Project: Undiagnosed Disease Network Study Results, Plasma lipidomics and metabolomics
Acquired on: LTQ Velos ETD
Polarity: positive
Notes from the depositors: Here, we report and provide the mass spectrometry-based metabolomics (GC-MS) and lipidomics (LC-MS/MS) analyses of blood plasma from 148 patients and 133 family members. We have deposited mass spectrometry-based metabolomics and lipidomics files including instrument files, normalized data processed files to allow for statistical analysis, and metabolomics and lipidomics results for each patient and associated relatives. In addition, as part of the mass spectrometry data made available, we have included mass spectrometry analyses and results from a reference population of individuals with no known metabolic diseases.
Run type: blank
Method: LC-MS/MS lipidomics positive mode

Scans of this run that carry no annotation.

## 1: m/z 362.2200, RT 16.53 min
-----
345.1853; 100
344.3474; 29
97.0709; 23
157.1513; 21
132.1445; 21
327.2456; 20
113.0922; 19
99.1061; 16
243.2937; 11
123.1153; 10
260.2114; 10
133.1394; 10
101.0763; 9
141.0915; 9
151.1762; 9
343.3371; 9
302.1232; 9
127.0519; 9
181.1324; 7
153.1732; 7
139.1173; 7
114.9726; 6
111.1334; 6
215.1439; 6
299.2029; 5
91.0661; 5
137.0806; 5
311.2224; 4
326.2856; 4
295.1501; 4
180.1190; 4
303.2098; 3
131.0882; 3
305.2831; 3
169.2063; 3
274.2044; 3
-----

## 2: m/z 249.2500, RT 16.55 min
-----
132.1130; 100
118.1196; 30
231.1435; 11
207.0509; 3
189.1617; 3
203.2404; 3
191.1690; 2
123.1314; 1
137.1404; 1
221.1637; 1
232.0190; 1
-----

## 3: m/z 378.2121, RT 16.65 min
-----
361.1878; 100
360.2138; 71
157.1677; 48
99.1021; 38
318.2524; 29
101.0930; 25
359.3314; 24
113.0869; 24
97.1035; 23
141.1396; 22
111.1484; 19
195.1480; 18
123.1323; 17
343.1701; 16
342.3787; 15
320.1982; 14
248.1534; 13
332.2815; 13
336.3792; 11
290.1817; 11
125.0786; 11
85.0808; 9
203.1972; 9
155.0837; 8
196.1964; 8
243.0497; 8
142.1213; 8
95.0396; 8
137.1313; 8
315.0552; 7
316.3613; 6
231.1857; 6
109.1230; 6
151.1634; 6
311.2916; 6
278.2060; 6
-----

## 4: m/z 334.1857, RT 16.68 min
-----
317.1268; 100
316.2409; 37
115.1045; 36
101.0505; 35
169.1206; 33
97.0207; 30
99.1004; 27
171.1192; 27
157.1902; 22
299.0986; 21
111.1231; 20
167.0814; 18
215.1441; 18
257.2067; 17
149.1375; 17
139.0367; 13
123.1302; 12
141.1145; 11
227.2131; 10
151.1661; 10
298.2504; 10
127.0956; 9
144.1482; 8
187.1612; 8
288.2494; 8
267.1791; 8
271.2783; 7
181.1781; 7
274.2708; 7
137.0305; 7
193.2424; 7
283.2807; 6
145.1373; 6
325.8754; 6
153.0742; 6
256.1386; 6
-----

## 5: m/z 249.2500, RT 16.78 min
-----
132.1269; 100
118.0931; 26
231.1363; 12
203.2225; 5
207.2271; 2
191.1455; 2
189.1758; 1
137.1322; 1
-----

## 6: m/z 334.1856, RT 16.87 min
-----
317.1739; 100
316.2290; 31
97.0717; 28
299.1245; 24
101.1345; 17
215.0427; 15
149.1859; 13
169.1515; 13
171.0690; 13
113.1323; 13
157.1825; 12
167.1373; 12
111.0691; 11
115.1474; 11
99.1076; 10
123.1431; 10
257.2414; 9
204.2354; 8
141.1098; 7
203.2128; 6
181.0836; 6
125.0498; 6
193.1108; 6
155.0563; 6
139.0568; 6
194.0891; 6
187.1397; 6
276.2255; 5
292.1704; 5
239.1801; 5
137.1434; 5
274.0936; 5
241.2245; 5
151.1128; 4
143.1667; 4
191.1375; 4
-----

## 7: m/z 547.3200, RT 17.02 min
-----
529.4635; 100
530.4154; 76
379.2588; 28
487.3881; 24
417.3555; 24
289.1017; 23
361.1366; 22
528.6914; 21
489.2282; 13
501.3256; 13
512.4358; 12
459.3548; 11
305.1813; 10
503.3910; 8
511.4040; 7
211.1284; 7
403.3109; 7
359.2175; 7
538.0845; 6
121.0693; 6
519.4907; 6
427.3699; 6
515.3505; 6
473.4031; 6
373.2715; 5
375.2971; 5
490.9293; 5
475.3184; 5
485.5248; 5
355.2609; 5
123.0495; 5
538.9360; 5
285.2039; 5
471.3172; 5
496.4199; 4
327.1660; 4
-----

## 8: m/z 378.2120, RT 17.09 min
-----
360.3802; 100
361.1887; 83
99.0529; 62
156.9907; 50
97.0376; 39
115.0411; 38
113.0477; 35
248.2228; 31
318.1730; 30
141.0476; 29
359.3685; 23
111.0429; 22
343.2151; 16
195.0907; 16
155.1335; 15
181.1981; 15
95.1330; 12
327.1479; 12
266.1053; 11
332.2923; 11
311.1996; 11
98.1154; 10
125.0597; 10
171.2205; 10
301.1875; 10
337.0950; 10
121.0705; 9
139.1489; 9
293.2194; 8
142.1173; 8
342.2710; 8
220.0292; 7
179.1948; 7
262.2786; 7
109.0703; 7
290.2096; 7
-----

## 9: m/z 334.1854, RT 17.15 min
-----
317.1779; 100
316.2335; 47
97.0425; 29
169.1761; 27
299.1539; 25
101.0229; 23
156.9467; 22
111.0600; 17
167.0988; 16
215.1024; 15
99.0731; 15
171.0930; 14
141.1552; 11
271.1245; 10
127.1500; 8
131.1277; 8
149.1524; 8
259.0250; 8
155.1525; 7
183.1784; 7
257.1592; 6
123.1618; 6
314.9998; 6
211.0097; 5
290.1015; 5
204.0301; 5
203.1942; 5
241.2434; 4
139.1317; 4
267.3343; 4
292.2809; 4
243.1615; 4
290.9950; 4
194.0943; 4
83.0858; 4
274.2183; 3
-----

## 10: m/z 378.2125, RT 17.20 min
-----
360.2782; 100
361.2667; 98
96.9549; 58
156.9459; 56
99.0977; 51
343.1990; 37
248.2318; 33
141.1147; 29
115.1260; 28
123.1446; 26
111.1038; 26
318.1462; 24
195.1255; 23
101.0656; 20
295.2077; 20
342.1589; 16
332.2855; 14
155.1660; 12
301.3682; 11
137.1559; 10
311.2391; 10
203.0729; 10
142.1256; 10
304.3071; 10
227.1876; 10
143.1414; 9
289.1605; 9
85.0913; 8
114.1396; 8
276.2282; 8
169.1163; 7
179.1120; 7
232.1988; 7
336.2943; 6
293.3347; 6
224.2651; 6
-----

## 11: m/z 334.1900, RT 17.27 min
-----
317.2747; 100
316.2465; 43
149.1594; 21
99.1313; 21
101.0999; 20
169.2110; 17
215.1586; 15
299.1947; 15
113.0991; 15
97.1312; 13
171.1598; 12
274.1918; 12
126.9966; 11
157.1367; 10
123.1303; 9
131.1715; 9
257.1312; 7
221.2108; 7
141.1378; 6
125.1298; 6
167.1932; 6
111.0630; 5
247.3046; 5
243.1268; 5
204.1652; 4
319.2882; 4
135.0881; 4
236.0588; 4
325.1192; 4
191.1060; 4
271.2142; 4
187.1581; 4
228.1554; 4
155.2044; 4
152.1431; 4
325.7742; 4
-----

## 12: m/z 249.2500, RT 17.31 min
-----
132.0864; 100
118.0905; 29
231.1432; 14
189.2075; 3
203.0413; 2
191.1000; 2
207.1072; 1
221.2021; 1
161.1645; 1
137.0835; 1
123.1172; 1
176.1295; 1
-----

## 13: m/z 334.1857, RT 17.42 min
-----
317.2440; 100
316.3438; 48
97.1245; 30
101.1329; 24
169.1960; 23
215.0747; 18
171.1434; 18
167.1416; 17
113.0301; 16
298.9838; 15
157.1529; 15
123.0911; 12
149.0885; 11
99.1248; 10
274.2183; 10
95.1229; 10
271.2740; 10
203.2305; 9
84.9236; 8
259.2183; 8
141.1347; 7
187.1680; 7
127.1321; 6
262.1862; 5
189.1147; 5
131.1094; 5
153.1388; 5
257.1374; 5
288.2144; 5
325.9291; 5
165.0362; 4
111.1416; 4
155.1724; 4
225.2559; 4
93.1223; 3
133.0983; 3
-----

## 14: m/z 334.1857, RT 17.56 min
-----
317.1755; 100
316.2120; 59
101.0209; 27
115.1531; 27
157.0954; 25
169.0887; 25
99.1206; 24
167.1057; 24
215.1700; 21
171.1480; 21
299.1403; 18
109.0553; 15
274.2537; 14
298.3101; 13
159.1831; 12
111.1292; 12
271.1542; 11
113.1139; 10
203.2144; 9
141.1761; 8
204.1583; 7
292.2001; 6
262.2126; 6
125.1023; 6
123.0769; 6
249.0681; 5
149.0865; 5
288.1570; 5
257.2599; 5
165.0000; 5
201.2567; 4
325.9486; 4
187.0957; 4
217.2249; 4
221.9229; 3
139.1237; 3
-----

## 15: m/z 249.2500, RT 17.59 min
-----
132.1284; 100
118.0836; 24
231.1202; 12
191.1462; 2
189.1332; 2
203.2059; 2
123.1282; 1
187.2068; 1
-----

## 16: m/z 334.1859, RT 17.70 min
-----
317.2091; 100
316.3369; 44
171.0794; 31
97.0819; 25
299.1448; 22
101.1012; 21
115.1270; 21
157.1118; 19
169.1835; 19
298.2809; 19
113.1178; 19
149.1142; 18
274.2337; 15
109.0632; 13
140.9540; 13
215.1783; 12
204.1914; 9
155.1691; 9
139.1098; 9
203.1101; 8
257.2343; 8
288.2536; 7
187.2107; 7
153.0696; 6
111.1052; 6
168.0395; 6
151.1653; 6
85.0960; 5
131.1237; 5
292.2999; 5
243.1205; 5
267.2824; 5
122.9419; 5
232.2368; 5
152.2010; 5
246.2367; 4
-----

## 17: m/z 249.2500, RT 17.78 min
-----
132.1250; 100
118.1138; 27
231.1444; 12
203.2191; 3
191.1371; 2
207.1425; 2
189.1827; 1
232.1609; 1
221.1908; 1
-----

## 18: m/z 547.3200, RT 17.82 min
-----
529.4813; 100
530.3591; 77
528.7920; 22
487.3330; 21
417.2987; 17
511.3559; 17
379.2657; 13
512.3843; 12
361.1469; 11
459.2749; 10
473.3748; 9
345.2617; 8
503.4290; 7
327.1287; 7
211.1461; 6
489.3480; 6
415.2223; 6
447.3826; 6
538.7651; 6
245.1924; 6
289.1955; 5
303.2068; 5
305.2195; 5
445.3535; 5
501.5063; 5
524.9334; 5
267.1277; 5
427.3130; 5
347.2710; 5
435.3112; 4
287.2420; 4
359.2585; 4
269.2976; 4
488.5777; 4
194.0383; 4
389.3062; 4
-----

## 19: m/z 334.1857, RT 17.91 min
-----
317.2398; 100
316.1820; 60
299.0867; 40
101.0587; 35
157.1526; 24
171.2090; 23
215.1212; 21
149.1009; 21
169.0640; 19
113.0721; 19
123.1389; 14
187.1846; 14
111.1182; 14
115.1115; 13
167.2177; 13
124.9902; 12
155.0756; 10
153.1206; 9
204.1686; 9
257.1999; 9
274.2869; 7
109.1047; 7
192.9569; 7
290.2852; 6
202.2289; 6
259.2024; 6
288.2266; 6
131.1346; 5
297.3246; 5
325.8205; 5
165.2090; 5
276.2514; 5
84.8815; 5
127.1232; 4
271.2387; 4
270.2746; 4
-----

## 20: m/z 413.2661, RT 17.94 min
-----
301.1441; 100
313.1193; 41
395.2348; 20
353.2909; 8
282.9859; 7
325.1945; 7
396.2187; 6
170.9901; 5
269.2414; 5
189.1003; 4
367.3031; 4
377.2859; 4
213.0733; 4
394.3186; 4
223.0917; 4
209.0274; 4
281.1905; 4
339.2053; 3
295.2305; 3
123.0848; 3
355.2582; 3
267.0657; 3
268.2445; 3
129.0847; 3
239.1282; 3
255.1562; 2
311.3056; 2
253.1355; 2
352.3860; 2
185.0609; 2
324.2875; 2
180.9754; 2
237.0517; 2
299.2174; 2
111.1229; 2
195.1400; 2
-----

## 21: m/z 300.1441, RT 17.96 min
-----
283.1586; 100
282.2307; 34
199.1158; 14
254.2788; 8
200.0482; 8
258.2277; 7
264.2334; 7
265.2414; 6
237.1935; 4
155.1478; 3
223.2378; 3
259.0662; 3
255.2182; 3
273.1183; 3
137.1061; 3
242.2769; 3
129.0926; 2
268.2035; 2
183.1533; 2
257.0560; 2
182.1377; 2
226.0774; 2
195.0828; 2
143.1108; 2
284.9603; 2
172.1131; 2
124.0853; 2
196.0718; 2
167.1205; 2
170.0563; 1
181.1536; 1
198.1377; 1
117.1293; 1
243.1335; 1
216.0722; 1
279.2005; 1
-----

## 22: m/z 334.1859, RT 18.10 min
-----
317.1689; 100
316.1633; 54
101.0836; 30
169.1596; 25
115.1196; 21
171.1093; 20
157.1791; 20
215.1284; 19
99.1329; 18
299.1718; 17
113.0492; 17
109.1068; 15
306.1985; 15
123.1650; 14
149.0894; 14
167.0688; 13
274.1935; 12
187.1510; 10
245.2223; 10
239.1718; 9
204.2237; 8
131.0720; 8
185.2354; 7
179.2164; 7
267.0901; 7
207.1288; 7
281.1214; 6
195.0602; 6
189.1222; 6
217.0471; 6
270.9973; 6
259.1436; 6
256.2984; 6
254.2906; 5
247.3103; 5
105.0355; 5
-----

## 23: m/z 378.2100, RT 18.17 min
-----
360.3993; 100
361.2852; 94
99.1255; 53
115.0727; 44
156.9993; 41
113.1311; 34
97.1178; 34
343.1292; 31
248.1898; 30
318.2852; 28
123.1150; 23
342.2887; 21
95.1089; 21
141.1149; 18
153.0584; 14
196.0542; 14
139.0820; 14
111.0344; 13
159.1825; 13
301.2898; 13
137.0518; 13
179.1380; 13
195.1775; 12
125.1160; 12
181.1081; 11
317.6754; 11
231.0747; 10
272.2284; 10
261.1783; 10
171.1987; 9
85.1198; 9
151.1824; 9
334.3621; 9
169.1568; 8
155.1811; 8
233.0635; 8
-----

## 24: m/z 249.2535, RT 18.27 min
-----
132.1044; 100
118.1024; 29
231.1641; 14
203.1975; 3
191.1955; 3
189.1482; 2
207.1910; 2
187.2081; 1
132.9309; 1
-----

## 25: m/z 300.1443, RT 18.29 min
-----
283.1913; 100
282.2584; 47
200.1438; 15
199.1015; 14
254.2569; 13
240.1943; 8
265.1596; 7
264.2303; 6
182.9415; 6
253.1870; 6
242.1355; 6
258.1290; 5
170.1863; 5
239.2857; 3
207.2218; 3
236.2072; 3
300.1427; 3
223.1408; 3
225.1057; 3
211.1846; 3
244.1147; 3
195.1255; 3
154.1510; 2
255.0322; 2
137.0179; 2
212.0640; 2
243.2950; 2
111.0921; 2
178.1378; 2
165.1451; 2
168.0844; 2
102.0489; 2
228.1837; 2
149.1431; 1
226.2622; 1
129.0014; 1
-----

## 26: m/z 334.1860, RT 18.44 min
-----
317.1689; 100
316.2602; 80
169.1021; 31
101.1165; 30
167.1304; 26
298.9357; 26
171.1166; 25
99.1295; 23
97.1237; 23
157.1378; 22
111.0872; 16
149.0561; 16
215.2288; 16
113.0913; 16
187.1186; 13
141.1438; 13
204.2062; 11
274.1840; 10
95.1318; 9
249.2979; 9
123.1611; 8
217.0637; 8
219.1336; 8
191.0452; 8
127.0532; 8
155.1485; 7
284.2834; 7
183.1621; 7
109.0976; 7
260.1498; 7
270.8314; 6
165.1892; 6
257.0158; 6
73.0417; 6
137.1636; 6
291.2376; 6
-----

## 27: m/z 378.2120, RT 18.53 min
-----
361.2343; 100
360.2922; 76
157.0397; 50
99.0130; 38
97.1109; 33
318.2099; 33
115.1266; 27
123.1561; 22
248.1693; 22
113.0611; 21
343.1500; 20
141.1151; 19
195.1670; 18
127.1264; 13
301.2330; 12
155.0263; 10
109.1108; 10
271.1854; 9
137.1629; 8
243.1028; 8
159.1456; 8
171.1406; 8
317.2664; 7
181.1054; 7
151.0527; 6
311.2639; 6
320.2837; 6
121.1131; 6
334.3335; 6
119.1064; 6
290.0803; 6
247.2940; 6
293.0756; 5
203.0884; 5
315.0660; 5
153.1085; 5
-----

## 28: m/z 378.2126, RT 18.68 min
-----
361.1827; 100
360.2527; 84
99.0244; 48
157.1111; 47
343.1892; 29
359.3575; 29
318.0934; 25
115.0697; 24
248.1173; 22
195.1980; 17
341.9919; 17
140.9994; 16
123.0508; 14
113.1196; 14
111.1057; 12
155.1021; 11
315.1254; 10
159.1138; 9
142.1627; 9
319.2312; 8
292.8481; 8
125.1364; 7
231.2250; 7
220.2134; 7
179.0732; 7
320.2930; 6
137.1162; 6
215.1237; 6
93.0986; 6
332.3847; 6
316.2844; 6
185.0609; 6
290.0558; 5
134.1378; 5
173.2125; 5
267.2985; 5
-----

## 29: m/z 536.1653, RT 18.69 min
-----
281.0511; 100
299.0619; 80
415.0369; 53
149.0449; 52
344.9766; 19
341.0179; 16
221.0844; 14
359.0286; 12
326.9660; 12
147.0657; 12
223.0637; 11
167.0555; 7
239.0948; 6
355.0704; 4
225.0432; 3
503.1070; 3
297.0817; 2
399.0060; 1
283.0298; 1
-----

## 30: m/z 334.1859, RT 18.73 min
-----
317.2465; 100
316.2361; 55
169.1539; 28
97.1265; 25
157.1133; 17
299.2147; 17
113.1444; 16
115.1562; 16
215.1429; 16
101.0436; 16
171.0500; 15
111.0965; 13
167.1915; 11
257.1084; 11
123.1129; 10
99.0803; 10
271.1241; 10
141.1405; 9
127.1268; 9
149.1142; 8
131.1439; 8
139.1687; 8
204.2211; 8
274.1268; 8
262.2263; 6
288.2080; 5
125.1029; 5
239.2183; 5
306.1586; 5
185.1250; 5
225.0930; 4
187.1371; 4
81.1078; 4
283.3291; 4
85.1021; 4
290.3030; 4
-----

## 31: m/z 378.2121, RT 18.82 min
-----
360.2523; 100
361.1448; 78
99.0746; 37
157.0915; 33
113.1198; 24
97.1155; 23
115.0699; 22
318.1109; 22
343.2591; 20
141.1160; 20
111.1173; 17
359.3621; 17
123.1125; 17
195.1832; 13
247.9652; 12
95.0149; 10
139.0585; 9
319.2002; 9
171.1426; 9
320.2612; 9
142.1027; 8
301.3062; 8
334.2046; 7
85.1017; 6
261.2541; 6
159.0420; 6
327.3080; 6
196.1367; 6
126.9922; 6
332.2697; 6
197.1463; 6
369.2486; 5
98.1038; 5
302.3704; 5
109.1329; 5
336.3180; 5
-----

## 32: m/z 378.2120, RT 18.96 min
-----
361.1891; 100
360.2983; 93
157.0509; 42
318.2827; 35
343.2573; 34
113.0190; 28
359.4150; 28
97.1122; 27
123.1539; 27
248.1771; 26
141.1015; 21
195.0390; 21
111.1130; 19
95.0976; 17
342.3234; 17
320.2492; 16
315.1755; 15
137.1342; 15
301.2087; 11
332.2635; 11
109.1329; 9
173.0834; 9
101.1333; 9
213.1830; 9
124.1566; 8
369.2857; 8
290.2757; 8
133.1286; 8
87.0510; 8
151.1284; 7
231.2453; 7
177.2238; 7
305.1520; 6
264.2840; 6
139.1774; 6
336.2493; 6
-----

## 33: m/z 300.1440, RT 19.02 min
-----
283.1592; 100
282.1234; 41
200.1831; 13
199.2146; 10
240.2595; 8
264.1873; 4
223.1420; 3
265.1942; 3
255.1573; 3
242.0932; 3
239.2936; 3
256.0495; 3
241.1807; 3
167.0668; 3
258.1676; 2
173.1137; 2
225.0143; 2
277.1234; 2
211.1334; 2
125.0690; 2
280.1716; 2
168.1963; 2
182.0348; 1
137.1115; 1
236.2118; 1
220.1776; 1
259.2307; 1
187.1711; 1
195.1333; 1
170.1319; 1
-----

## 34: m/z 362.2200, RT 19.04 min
-----
345.1640; 100
344.2371; 28
99.1239; 17
157.0236; 16
132.0965; 15
327.2082; 13
133.1608; 11
343.3358; 10
260.1991; 9
123.1065; 9
302.2073; 8
101.0972; 8
111.1037; 5
115.0189; 5
259.1714; 5
151.1597; 4
295.3230; 4
185.1110; 4
261.1904; 4
285.1687; 4
311.2518; 4
243.2411; 3
265.1588; 3
299.2096; 3
181.2004; 3
269.2680; 3
167.1976; 3
215.2207; 3
271.2582; 3
304.3320; 3
345.8027; 3
127.0527; 2
194.0556; 2
278.3170; 2
306.2236; 2
287.2450; 2
-----

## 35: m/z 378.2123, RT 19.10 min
-----
361.1762; 100
360.3128; 74
318.2702; 37
99.1273; 36
157.1190; 36
141.1243; 34
359.4007; 30
115.0940; 29
97.0712; 29
343.1966; 29
113.1043; 27
248.2152; 24
123.0835; 20
101.0612; 18
342.2817; 17
177.1076; 13
332.3380; 12
231.1420; 11
142.1141; 11
300.8696; 11
137.1104; 10
196.1534; 10
151.1664; 10
334.0974; 8
167.1222; 8
139.1050; 8
159.1304; 8
336.2564; 8
109.1421; 8
290.2458; 8
131.1245; 7
93.0917; 7
320.2207; 7
171.1216; 7
333.3080; 6
293.1316; 6
-----

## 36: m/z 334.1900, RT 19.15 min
-----
317.1379; 100
316.2708; 47
169.0766; 39
101.1198; 38
171.1396; 32
215.1599; 30
115.0649; 29
157.0935; 27
109.0804; 25
299.2515; 25
141.1073; 18
149.1378; 17
99.0619; 17
123.0920; 15
298.2572; 14
257.1469; 14
167.0698; 13
271.1504; 11
274.2843; 10
131.0494; 10
204.1413; 10
288.0790; 10
153.1805; 10
241.2887; 10
81.1092; 9
179.0933; 9
292.2734; 8
201.2571; 7
306.2928; 7
290.2959; 7
249.1628; 6
165.0063; 6
210.9777; 6
191.1276; 5
251.2058; 5
289.1995; 5
-----

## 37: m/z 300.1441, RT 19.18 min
-----
283.1458; 100
282.2644; 60
200.1410; 14
240.1627; 12
199.1604; 11
254.1552; 8
265.2479; 7
239.2102; 6
212.1443; 5
223.0776; 4
225.0381; 3
258.2039; 3
211.1972; 3
168.1627; 3
177.1877; 3
237.9854; 3
219.2628; 2
218.1896; 2
255.1877; 2
214.0276; 2
246.1369; 2
127.0132; 2
283.9871; 2
137.0283; 2
140.1100; 1
132.1301; 1
257.2155; 1
266.1467; 1
259.0933; 1
228.2148; 1
152.1362; 1
150.1378; 1
240.9363; 1
149.1513; 1
210.1410; 1
205.1766; 1
-----

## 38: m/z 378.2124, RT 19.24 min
-----
360.2800; 100
361.2474; 63
99.1299; 40
157.0714; 40
318.2032; 31
343.1909; 27
248.0942; 21
359.3322; 20
342.2538; 15
141.0680; 15
123.1538; 14
101.0659; 14
113.1290; 14
332.2668; 14
231.0847; 11
133.1097; 10
139.0943; 10
369.4182; 9
195.2036; 8
171.1303; 7
320.1913; 7
109.1503; 7
196.1623; 7
350.3782; 6
169.1940; 6
89.1192; 6
223.0876; 6
203.1832; 6
289.2143; 6
125.1259; 5
263.3047; 5
153.1776; 5
173.1941; 5
131.1272; 5
278.7627; 4
209.2469; 4
-----

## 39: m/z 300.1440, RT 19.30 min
-----
283.1739; 100
282.2356; 38
254.1369; 10
200.0879; 10
199.1683; 9
240.1382; 6
264.1336; 5
242.0595; 4
265.1767; 4
255.1817; 3
263.2809; 3
237.1764; 3
208.1412; 2
258.1281; 2
270.3034; 2
239.2863; 2
155.0767; 2
224.1088; 2
128.0703; 2
197.0272; 2
276.8933; 2
256.2164; 2
141.0273; 2
139.1554; 2
225.0089; 2
280.3388; 2
207.1655; 2
244.0531; 2
223.2820; 1
268.1533; 1
209.1987; 1
272.2664; 1
-----

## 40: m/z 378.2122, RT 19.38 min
-----
361.1631; 100
360.2678; 100
99.0327; 55
157.0370; 50
115.1130; 38
343.1391; 36
101.0329; 32
113.1288; 29
111.1102; 29
97.0995; 28
248.1439; 28
123.1223; 27
359.2701; 22
332.1743; 21
195.1688; 20
318.2825; 20
317.3565; 15
155.0637; 13
95.0546; 12
159.0508; 11
137.0191; 10
334.1403; 10
107.1415; 9
315.2550; 9
262.1009; 9
169.1311; 9
319.3530; 9
369.8277; 8
289.2484; 8
133.1650; 8
327.1985; 8
272.2723; 8
85.0893; 7
303.3209; 7
142.1025; 7
247.2014; 7
-----
